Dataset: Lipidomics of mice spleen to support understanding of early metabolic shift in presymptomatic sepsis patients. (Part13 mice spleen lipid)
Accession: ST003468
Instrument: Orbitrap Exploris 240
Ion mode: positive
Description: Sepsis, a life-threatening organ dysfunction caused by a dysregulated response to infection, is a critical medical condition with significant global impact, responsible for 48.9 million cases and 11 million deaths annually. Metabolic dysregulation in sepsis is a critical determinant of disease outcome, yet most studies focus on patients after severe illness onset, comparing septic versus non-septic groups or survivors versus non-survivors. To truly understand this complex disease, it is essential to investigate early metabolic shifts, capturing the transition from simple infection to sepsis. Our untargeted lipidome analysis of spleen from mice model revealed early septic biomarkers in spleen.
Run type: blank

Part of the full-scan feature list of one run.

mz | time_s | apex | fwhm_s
908.667 | 801 | 3.5e5 | 5
973.722 | 801 | 3.4e5 | 7
962.315 | 801 | 3.3e5 | 8
839.491 | 801 | 3.2e5 | 10
758.004 | 801 | 3.1e5 | 8
824.732 | 801 | 3.1e5 | 6
879.523 | 801 | 3.0e5 | 6
817.475 | 801 | 2.9e5 | 5
1038.768 | 801 | 2.8e5 | 16
821.229 | 801 | 2.7e5 | 9
1184.374 | 801 | 2.7e5 | 4
828.363 | 801 | 2.7e5 | 5
737.052 | 801 | 2.6e5 | 5
788.692 | 801 | 5.8e5 | 6
769.234 | 801 | 5.4e5 | 9
751.558 | 801 | 5.2e5 | 17
808.152 | 801 | 5.1e5 | 3
973.923 | 801 | 4.6e5 | 4
795.142 | 801 | 4.3e5 | 5
804.711 | 801 | 4.1e5 | 5
821.275 | 801 | 3.7e5 | 3
774.126 | 801 | 3.5e5 | 7
800.591 | 801 | 3.5e5 | 7
856.633 | 801 | 3.5e5 | 10
837.495 | 801 | 3.4e5 | 5
962.515 | 801 | 3.4e5 | 5
749.553 | 801 | 3.2e5 | 8
811.264 | 801 | 3.2e5 | 5
803.036 | 801 | 3.1e5 | 5
1111.575 | 801 | 3.0e5 | 7
796.698 | 801 | 2.8e5 | 5
855.631 | 801 | 2.4e5 | 7
605.585 | 802 | 7.7e5 | 4
985.732 | 802 | 6.2e5 | 5
816.156 | 802 | 4.9e5 | 7
626.514 | 802 | 4.6e5 | 3
866.638 | 802 | 3.5e5 | 9
800.037 | 802 | 3.3e5 | 5
844.624 | 802 | 3.2e5 | 7
1227.406 | 802 | 3.1e5 | 5
804.815 | 802 | 3.0e5 | 5
815.482 | 802 | 2.8e5 | 6
757.561 | 802 | 2.8e5 | 5
1241.917 | 802 | 2.5e5 | 6
812.100 | 802 | 2.4e5 | 5
850.127 | 802 | 2.4e5 | 3
610.540 | 803 | 1.3e6 | 4
822.606 | 803 | 4.7e5 | 3
775.575 | 803 | 4.6e5 | 11
787.024 | 803 | 4.1e5 | 6
846.625 | 803 | 3.8e5 | 6
793.364 | 803 | 3.7e5 | 3
570.547 | 803 | 3.7e5 | 3
824.277 | 803 | 3.7e5 | 7
848.511 | 803 | 3.6e5 | 8
788.472 | 803 | 3.4e5 | 5
814.943 | 803 | 3.3e5 | 7
1227.656 | 803 | 2.9e5 | 3
834.286 | 803 | 2.6e5 | 7
717.537 | 803 | 2.5e5 | 5
638.656 | 803 | 9.2e5 | 13
565.567 | 803 | 9.1e5 | 12
368.425 | 803 | 5.8e5 | 28
1212.895 | 803 | 4.5e5 | 5
997.340 | 803 | 4.0e5 | 7
906.665 | 803 | 4.0e5 | 5
824.448 | 803 | 3.8e5 | 3
877.645 | 803 | 3.8e5 | 7
1008.949 | 803 | 3.7e5 | 5
843.962 | 803 | 3.6e5 | 4
974.126 | 803 | 3.4e5 | 7
809.706 | 803 | 3.4e5 | 7
778.687 | 803 | 3.3e5 | 4
997.141 | 803 | 3.2e5 | 7
778.578 | 803 | 3.2e5 | 3
892.537 | 803 | 3.0e5 | 7
1242.167 | 803 | 2.8e5 | 5
791.695 | 804 | 3.9e5 | 6
809.487 | 804 | 3.7e5 | 5
838.617 | 804 | 3.5e5 | 3
795.595 | 804 | 3.1e5 | 3
610.625 | 804 | 3.0e5 | 59
754.558 | 804 | 2.5e5 | 5
1020.556 | 805 | 3.8e5 | 3
804.596 | 805 | 3.7e5 | 9
853.470 | 805 | 3.6e5 | 5
1020.760 | 805 | 3.5e5 | 7
1020.156 | 805 | 3.0e5 | 7
1009.151 | 805 | 2.8e5 | 5
985.532 | 805 | 2.7e5 | 7
862.975 | 805 | 2.5e5 | 5
1008.748 | 805 | 3.5e5 | 7
1032.166 | 805 | 3.3e5 | 6
1020.358 | 805 | 3.1e5 | 5
843.797 | 805 | 2.7e5 | 7
872.818 | 805 | 2.6e5 | 6
1032.567 | 805 | 2.4e5 | 6
750.849 | 805 | 2.4e5 | 5
1043.775 | 806 | 3.3e5 | 5
1032.366 | 806 | 2.8e5 | 5
1031.765 | 806 | 2.4e5 | 5
1031.966 | 807 | 3.2e5 | 5
882.324 | 807 | 3.2e5 | 5
1055.384 | 807 | 3.1e5 | 5
863.311 | 807 | 2.8e5 | 5
1044.174 | 807 | 2.7e5 | 3
758.854 | 807 | 2.6e5 | 4
1066.791 | 807 | 2.6e5 | 5
1066.591 | 807 | 2.5e5 | 3
758.998 | 807 | 2.4e5 | 4
1329.233 | 807 | 2.9e5 | 3
1078.599 | 808 | 2.9e5 | 5
1066.992 | 808 | 2.9e5 | 4
1067.193 | 808 | 2.8e5 | 5
1078.400 | 808 | 2.7e5 | 4
901.839 | 808 | 2.6e5 | 5
1090.009 | 808 | 2.6e5 | 5
1055.183 | 809 | 3.9e5 | 5
1090.208 | 809 | 3.4e5 | 4
1101.617 | 809 | 3.1e5 | 3
1102.017 | 809 | 3.0e5 | 6
911.512 | 809 | 2.5e5 | 3
901.671 | 809 | 2.4e5 | 4
911.346 | 809 | 2.6e5 | 3
1101.817 | 810 | 2.8e5 | 5
1124.833 | 811 | 2.5e5 | 5
1136.642 | 811 | 2.3e5 | 3
1159.860 | 811 | 2.9e5 | 3
964.779 | 813 | 2.4e5 | 28
548.504 | 814 | 6.8e5 | 14
569.433 | 814 | 4.2e5 | 12
966.317 | 815 | 7.2e5 | 3
1204.389 | 817 | 5.5e5 | 4
1146.326 | 818 | 3.7e6 | 4
709.515 | 818 | 1.0e6 | 66
1202.389 | 818 | 4.0e5 | 4
1174.353 | 818 | 2.6e5 | 3
936.270 | 818 | 2.5e5 | 3
758.222 | 820 | 1.5e6 | 4
814.284 | 820 | 2.4e5 | 3
708.512 | 821 | 1.9e6 | 64
746.326 | 828 | 5.9e5 | 4
698.255 | 834 | 5.3e5 | 7
1220.345 | 837 | 2.3e6 | 3
684.203 | 837 | 2.9e5 | 63
1276.410 | 838 | 3.8e5 | 3
664.457 | 838 | 1.1e6 | 64
1040.336 | 840 | 5.8e5 | 4
736.543 | 841 | 1.2e7 | 64
680.480 | 841 | 1.5e6 | 63
665.461 | 841 | 3.0e5 | 62
593.598 | 845 | 3.9e5 | 8
666.687 | 846 | 4.3e5 | 9
663.454 | 847 | 2.4e6 | 64
686.440 | 847 | 4.9e5 | 59
610.184 | 847 | 2.3e5 | 55
685.436 | 851 | 9.9e5 | 60
701.409 | 851 | 4.7e5 | 59
832.241 | 851 | 1.4e6 | 4
722.528 | 851 | 1.4e6 | 65
537.535 | 852 | 2.5e5 | 53
1294.364 | 853 | 1.4e6 | 5
619.528 | 857 | 2.8e5 | 6
647.458 | 858 | 3.0e5 | 9
1114.355 | 859 | 4.0e5 | 4
774.358 | 862 | 6.6e5 | 3
610.661 | 862 | 6.4e5 | 4
537.572 | 862 | 5.9e5 | 4
772.274 | 863 | 2.5e5 | 5
656.583 | 866 | 2.8e5 | 18
1425.447 | 868 | 2.4e5 | 4
1369.384 | 869 | 1.3e6 | 5
1368.383 | 869 | 9.2e5 | 5
906.260 | 875 | 1.5e6 | 4
1189.374 | 877 | 3.3e5 | 4
1188.374 | 877 | 2.6e5 | 4
1443.403 | 881 | 8.2e5 | 5
1442.402 | 882 | 5.7e5 | 5
647.559 | 887 | 2.8e5 | 5
638.692 | 892 | 1.2e6 | 3
802.389 | 892 | 5.2e5 | 3
565.603 | 893 | 8.8e5 | 4
980.278 | 894 | 1.7e6 | 3
684.614 | 894 | 3.3e5 | 15
1036.341 | 894 | 3.0e5 | 3
288.922 | 896 | 5.6e5 | 313
732.617 | 897 | 1.2e6 | 5
757.649 | 897 | 8.8e5 | 6
788.678 | 897 | 7.0e5 | 6
753.545 | 897 | 4.3e5 | 6
772.685 | 898 | 2.0e7 | 5
699.596 | 898 | 1.6e7 | 6
721.577 | 898 | 1.0e7 | 7
737.546 | 898 | 3.3e6 | 23
758.671 | 898 | 2.9e6 | 5
744.654 | 898 | 2.7e6 | 4
800.716 | 898 | 6.8e5 | 5
786.701 | 898 | 6.1e5 | 6
1420.164 | 898 | 2.6e5 | 4
202.078 | 898 | 1.0e6 | 23
